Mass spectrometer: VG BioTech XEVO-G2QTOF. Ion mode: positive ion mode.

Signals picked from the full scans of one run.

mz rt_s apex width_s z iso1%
135.116 293 2.5e2 4 - -
551.232 293 2.0e2 3 - -
213.151 293 1.8e2 5 - -
154.985 293 1.3e2 4 - -
169.123 294 2.8e2 4 - -
811.343 294 2.8e2 2 - -
593.285 294 1.7e2 4 - -
102.032 294 1.6e2 3 - -
197.122 294 1.2e2 4 - -
497.172 294 2.6e2 4 - -
195.137 294 2.7e2 3 - -
184.984 294 2.2e2 3 - -
583.231 294 1.6e2 1 - -
213.147 294 1.2e2 4 - -
567.242 294 1.2e2 3 - -
585.241 295 1.6e2 2 - -
624.267 295 1.5e2 2 - -
792.351 295 1.5e2 2 - -
181.120 295 1.3e2 2 - -
455.277 295 1.2e2 1 - -
567.224 295 3.4e2 2 - -
565.212 295 2.3e2 3 - -
547.190 295 2.0e2 2 - -
509.194 295 1.7e2 2 - -
505.206 295 1.5e2 1 - -
158.004 295 1.2e2 2 - -
469.263 295 1.9e2 2 - -
603.341 295 1.2e2 2 - -
487.271 295 2.5e2 2 - -
424.297 295 2.4e2 3 - -
484.272 295 1.5e2 3 - -
467.243 296 1.9e2 1 - -
469.255 296 1.7e2 2 - -
591.151 296 1.4e2 2 - -
182.989 296 1.3e2 1 - -
547.209 296 1.9e2 3 - -
184.986 296 1.7e2 2 - -
223.989 296 1.3e2 4 - -
163.038 296 2.6e2 3 - -
425.164 296 1.8e2 2 - -
585.235 296 1.8e2 2 - -
90.505 296 1.2e2 3 - -
147.928 296 2.5e2 1 - -
549.224 296 1.9e2 2 - -
151.073 296 1.6e2 1 - -
186.960 296 1.2e2 3 - -
636.296 296 1.2e2 4 - -
153.130 297 1.2e2 2 - -
187.101 297 1.2e2 2 - -
141.089 298 1.5e2 3 - -
188.958 298 1.1e2 3 - -
425.259 298 1.4e2 4 - -
141.961 298 1.2e2 7 - -
792.350 298 2.6e2 2 - -
792.324 298 1.9e2 2 - -
794.335 298 1.7e2 2 - -
182.983 298 1.6e2 3 - -
267.170 298 1.4e2 3 - -
420.181 299 3.0e2 3 - -
251.181 299 2.9e2 3 - -
125.096 299 1.9e2 7 - -
285.631 299 1.7e2 2 - -
294.632 299 1.5e2 3 - -
388.169 299 1.4e2 3 - -
366.153 299 1.1e2 6 - -
365.137 300 3.4e2 5 - -
127.039 300 3.0e2 4 - -
793.339 300 1.8e2 4 - -
366.144 300 1.6e2 3 - -
406.291 300 1.5e2 6 - -
299.233 300 1.3e2 3 - -
187.060 300 3.3e2 3 - -
328.240 300 2.7e2 5 - -
567.216 300 2.6e2 4 - -
346.248 300 2.4e2 5 - -
553.237 300 2.4e2 3 - -
170.091 300 2.2e2 4 - -
645.372 300 2.0e2 5 - -
536.230 300 1.6e2 4 - -
123.082 300 1.4e2 3 - -
860.461 300 1.3e2 5 - -
567.236 301 3.6e2 4 - -
437.269 301 2.0e2 4 - -
424.286 301 1.3e2 5 - -
439.281 301 1.2e2 6 - -
427.321 301 1.7e2 3 - -
608.292 303 2.9e2 3 - -
128.950 303 3.1e2 4 - -
755.338 303 2.9e2 4 - -
567.250 303 2.1e2 4 - -
591.151 303 1.5e2 2 - -
184.982 303 1.4e2 7 - -
225.146 303 1.2e2 3 - -
583.227 303 2.0e2 3 - -
534.221 303 3.2e2 1 - -
128.953 303 2.0e2 1 - -
608.282 303 2.1e2 4 - -
405.288 303 1.9e2 1 - -
794.358 303 1.8e2 4 - -
593.289 303 1.4e2 2 - -
236.146 303 1.2e2 3 - -
551.244 304 3.3e2 1 - -
754.323 304 2.4e2 1 - -
592.294 304 2.0e2 2 - -
155.109 304 1.4e2 1 - -
739.350 304 2.8e2 3 - -
527.196 304 2.8e2 1 - -
569.241 304 2.3e2 5 - -
169.121 304 2.0e2 1 - -
552.236 304 1.9e2 6 - -
794.328 304 1.2e2 1 - -
171.152 304 1.9e2 2 - -
181.122 304 1.5e2 1 - -
154.992 304 1.4e2 2 - -
202.954 304 1.2e2 6 - -
609.298 304 1.1e2 1 - -
552.227 304 3.1e2 1 - -
737.329 304 2.0e2 2 - -
195.138 304 1.7e2 2 - -
794.346 304 1.7e2 3 - -
624.275 304 1.4e2 2 - -
407.253 304 1.3e2 1 - -
225.149 304 1.3e2 2 - -
739.335 304 2.6e2 2 - -
811.360 304 1.4e2 2 - -
591.141 304 1.3e2 2 - -
139.114 304 1.2e2 2 - -
607.159 305 1.6e2 2 - -
441.284 305 1.2e2 2 - -
382.142 305 1.6e2 1 - -
509.177 305 1.4e2 2 - -
568.250 305 1.3e2 2 - -
740.362 305 1.2e2 2 - -
130.966 305 3.3e2 3 - -
186.955 305 2.6e2 6 - -
154.988 305 2.1e2 1 - -
608.265 305 1.3e2 2 - -
123.080 305 1.4e2 4 - -
451.255 305 1.2e2 3 - -
149.931 306 1.2e2 2 - -
188.958 306 1.2e2 1 - -
740.351 306 2.1e2 1 - -
89.507 306 1.6e2 2 - -
163.040 306 1.4e2 1 - -
528.197 306 1.4e2 1 - -
633.211 306 1.2e2 1 - -
567.209 306 1.6e2 2 - -
182.986 306 1.2e2 1 - -
533.191 306 1.7e2 1 - -
553.247 306 1.5e2 1 - -
607.140 306 1.4e2 2 - -
624.279 306 1.4e2 1 - -
469.260 306 1.4e2 2 - -
171.143 306 1.2e2 1 - -
211.130 306 1.2e2 2 - -
186.959 307 3.1e2 1 - -
632.226 307 2.5e2 1 - -
169.973 307 1.5e2 1 - -
527.177 307 1.3e2 2 - -
567.231 307 3.4e2 1 - -
199.989 307 2.2e2 2 - -
607.148 307 2.0e2 2 - -
441.298 307 1.2e2 1 - -
279.097 307 1.2e2 2 - -
527.201 307 1.5e2 1 - -
102.033 307 1.4e2 3 - -
237.127 307 3.0e2 1 - -
171.994 307 1.9e2 2 - -
255.159 307 1.8e2 2 - -
567.215 307 1.7e2 1 - -
158.002 307 1.6e2 1 - -
567.238 308 2.5e2 1 - -
237.131 308 2.0e2 2 - -
534.233 308 2.0e2 2 - -
625.153 308 1.9e2 3 - -
223.989 308 2.0e2 1 - -
90.504 308 1.4e2 3 - -
199.986 308 1.2e2 1 - -
130.008 308 1.7e2 1 - -
698.424 308 1.3e2 1 - -
441.307 308 2.3e2 2 1 44
457.302 308 1.7e2 1 - -
111.523 308 1.6e2 0 - -
139.112 309 1.1e2 1 - -
184.983 309 1.7e2 1 - -
677.276 309 1.4e2 2 - -
255.209 309 1.1e2 2 - -
125.094 309 1.7e2 2 - -
90.508 309 1.6e2 2 - -
423.282 309 1.5e2 2 - -
625.164 309 1.3e2 1 - -
471.267 309 1.2e2 2 - -
199.136 309 1.3e2 1 - -
467.247 309 1.2e2 1 - -
254.152 309 2.4e2 1 - -
591.144 309 1.6e2 3 - -
128.953 310 1.8e2 2 - -
154.992 310 1.7e2 4 - -
698.405 310 1.2e2 1 - -
171.991 310 1.2e2 2 - -
209.156 310 1.2e2 2 - -
471.278 310 1.2e2 2 - -
365.141 310 3.3e2 2 - -
551.228 310 1.9e2 3 - -
153.125 310 1.4e2 1 - -
139.988 310 1.5e2 6 - -
99.080 310 1.4e2 2 - -
365.145 310 2.6e2 2 - -
184.987 310 2.2e2 1 - -
314.139 310 2.2e2 1 - -
163.037 310 1.9e2 2 - -
169.090 311 2.4e2 1 - -
591.275 311 2.3e2 1 - -
366.149 311 1.3e2 2 - -
443.275 311 1.2e2 2 - -
267.174 311 1.2e2 2 - -
142.123 311 1.2e2 2 - -
184.983 311 1.9e2 1 - -
573.277 311 1.6e2 5 - -
139.113 311 1.4e2 2 - -
225.142 311 1.2e2 2 - -
113.963 311 1.2e2 2 - -
509.184 311 2.9e2 2 - -
535.237 311 2.5e2 6 - -
365.137 312 2.3e2 5 - -
158.003 312 2.2e2 5 - -
155.106 312 1.9e2 1 - -
423.278 312 1.1e2 1 - -
569.246 312 2.2e2 2 - -
567.227 312 2.2e2 2 - -
569.235 312 1.5e2 1 - -
535.228 312 2.8e2 4 - -
153.129 312 1.5e2 5 - -
625.166 312 1.3e2 4 - -
163.041 312 1.4e2 2 - -
89.505 312 1.3e2 2 - -
171.150 312 1.1e2 1 - -
195.140 312 1.5e2 5 - -
154.995 312 1.4e2 4 - -
193.126 312 1.3e2 1 - -
143.104 312 1.2e2 4 - -
182.985 313 1.4e2 4 - -
592.265 313 2.4e2 6 - -
509.172 313 1.1e2 7 - -
469.260 315 2.4e2 4 - -
549.215 315 2.2e2 4 - -
522.301 315 1.4e2 5 - -
188.958 315 1.2e2 4 - -
348.670 316 1.8e2 4 - -
295.634 316 1.6e2 5 - -
404.186 316 1.4e2 4 - -
416.647 317 1.9e2 4 - -
371.662 317 1.4e2 4 - -
778.364 317 1.4e2 5 - -
551.239 317 1.3e2 5 - -
625.144 317 1.1e2 5 - -
112.018 317 3.3e2 7 - -
153.092 317 1.3e2 6 - -
453.265 318 1.6e2 6 - -
509.194 318 1.3e2 4 - -
625.157 319 1.4e2 8 - -
388.676 319 1.4e2 2 - -
186.953 319 1.4e2 4 - -
585.236 320 1.8e2 4 - -
590.300 320 1.6e2 7 - -
283.157 320 1.3e2 3 - -
381.138 320 3.4e2 2 - -
265.155 320 2.0e2 8 - -
421.263 320 1.5e2 4 - -
623.191 320 1.5e2 4 - -
720.335 321 2.1e2 4 - -
451.254 321 2.5e2 6 - -
547.187 321 2.3e2 6 - -
397.132 321 2.0e2 5 - -
342.152 322 3.1e2 4 - -
552.239 322 3.0e2 4 - -
586.232 322 1.6e2 5 - -
471.267 324 2.4e2 5 - -
471.277 324 3.2e2 7 - -
533.214 324 1.2e2 3 - -
619.273 325 2.2e2 7 1 64
590.288 325 2.2e2 4 1 43
533.239 325 1.6e2 4 - -
828.431 325 2.4e2 3 - -
576.306 325 2.0e2 2 - -
812.444 325 1.9e2 4 1 43
442.255 326 1.8e2 2 - -
187.100 326 1.6e2 2 - -
90.507 326 2.0e2 3 - -
485.249 326 2.0e2 3 - -
558.292 326 1.8e2 3 - -
184.985 326 1.4e2 3 - -
405.276 326 3.1e2 3 - -
527.189 326 2.9e2 9 - -
709.380 326 1.7e2 3 - -
610.305 326 1.5e2 3 - -
738.345 327 2.6e2 2 - -
501.320 327 1.6e2 5 - -
406.288 327 1.5e2 3 - -
461.140 327 1.2e2 3 - -
366.024 327 2.9e2 3 - -
155.108 327 2.2e2 15 - -
154.989 327 1.4e2 4 - -
425.287 327 1.2e2 4 - -
295.099 328 2.9e2 3 - -
128.950 328 2.1e2 2 - -
405.289 328 1.9e2 4 - -
171.994 328 1.6e2 6 - -
158.001 328 2.7e2 5 - -
209.151 328 1.2e2 3 - -
552.231 328 2.3e2 5 1 49
767.393 328 2.2e2 1 - -
186.957 328 2.0e2 10 - -
574.301 328 1.5e2 1 - -
157.120 328 1.3e2 13 - -
145.050 328 1.1e2 5 - -
283.211 329 2.5e2 3 - -
137.132 329 2.4e2 4 - -
239.178 329 2.1e2 2 - -
285.187 329 1.9e2 2 - -
182.982 329 1.2e2 2 - -
155.104 329 2.2e2 2 - -
425.272 329 1.4e2 4 - -
435.259 330 3.4e2 3 1 37
548.196 330 3.1e2 8 - -
311.200 330 2.4e2 4 - -
267.169 330 1.6e2 2 - -
187.092 330 1.4e2 3 - -
535.209 330 1.2e2 2 - -
171.142 330 1.2e2 6 - -
163.037 330 1.4e2 8 - -
575.296 332 1.7e2 5 - -
139.110 332 1.5e2 7 - -
567.216 333 3.3e2 6 - -
639.201 333 2.7e2 7 - -
452.250 333 1.2e2 7 - -
529.191 335 3.4e2 8 - -
1167.439 335 2.7e2 5 - -
566.229 336 3.5e2 7 - -
107.086 336 2.4e2 10 - -
548.318 336 2.3e2 3 - -
398.144 336 1.3e2 8 - -
95.085 336 1.2e2 11 - -
451.252 337 1.3e2 7 - -
435.248 338 1.4e2 5 - -
188.200 340 3.4e2 4 - -
407.298 340 2.0e2 4 - -
576.284 340 1.8e2 6 - -
128.951 340 2.0e2 4 - -
205.069 340 1.9e2 5 - -
127.036 340 1.2e2 5 - -
182.986 341 2.0e2 2 - -
425.306 341 1.7e2 3 - -
565.218 341 1.6e2 1 - -
90.508 341 1.3e2 3 - -
169.977 341 3.0e2 5 - -
576.307 341 2.6e2 2 - -
188.198 341 2.0e2 2 - -
89.507 341 1.5e2 4 - -
127.040 341 1.5e2 2 - -
405.267 341 2.0e2 1 - -
443.308 341 1.8e2 1 - -
483.307 341 1.3e2 2 - -
467.236 341 1.1e2 3 - -
186.957 342 2.5e2 5 - -
546.313 342 2.0e2 2 - -
125.090 342 1.8e2 2 - -
1005.516 342 2.6e2 3 1 70
609.154 342 2.9e2 2 - -
546.307 342 2.6e2 5 1 41
299.162 342 2.5e2 3 - -
139.113 342 2.2e2 6 - -
184.982 342 1.3e2 4 - -
542.212 342 1.4e2 2 - -
549.333 343 2.6e2 1 - -
767.369 343 1.8e2 1 - -
576.297 343 1.4e2 2 - -
587.330 343 1.4e2 3 - -
1005.494 343 1.7e2 2 - -
602.312 343 2.8e2 4 - -
111.520 343 2.3e2 1 - -
707.359 343 2.1e2 3 - -
499.301 343 1.4e2 4 - -
128.953 343 1.3e2 2 - -
602.272 344 1.4e2 1 - -
499.313 344 1.3e2 2 - -
784.404 344 2.1e2 4 - -
535.236 344 2.0e2 2 - -
805.335 344 1.4e2 2 - -
551.222 344 1.3e2 7 - -
223.167 344 1.1e2 2 - -
532.335 344 1.9e2 2 - -
157.121 344 1.6e2 4 - -
90.504 344 1.5e2 2 - -
451.250 344 2.8e2 5 - -
169.976 345 3.2e2 2 - -
568.230 345 2.5e2 2 - -
603.309 345 1.7e2 2 - -
623.191 345 1.3e2 4 - -
423.293 345 3.0e2 2 - -
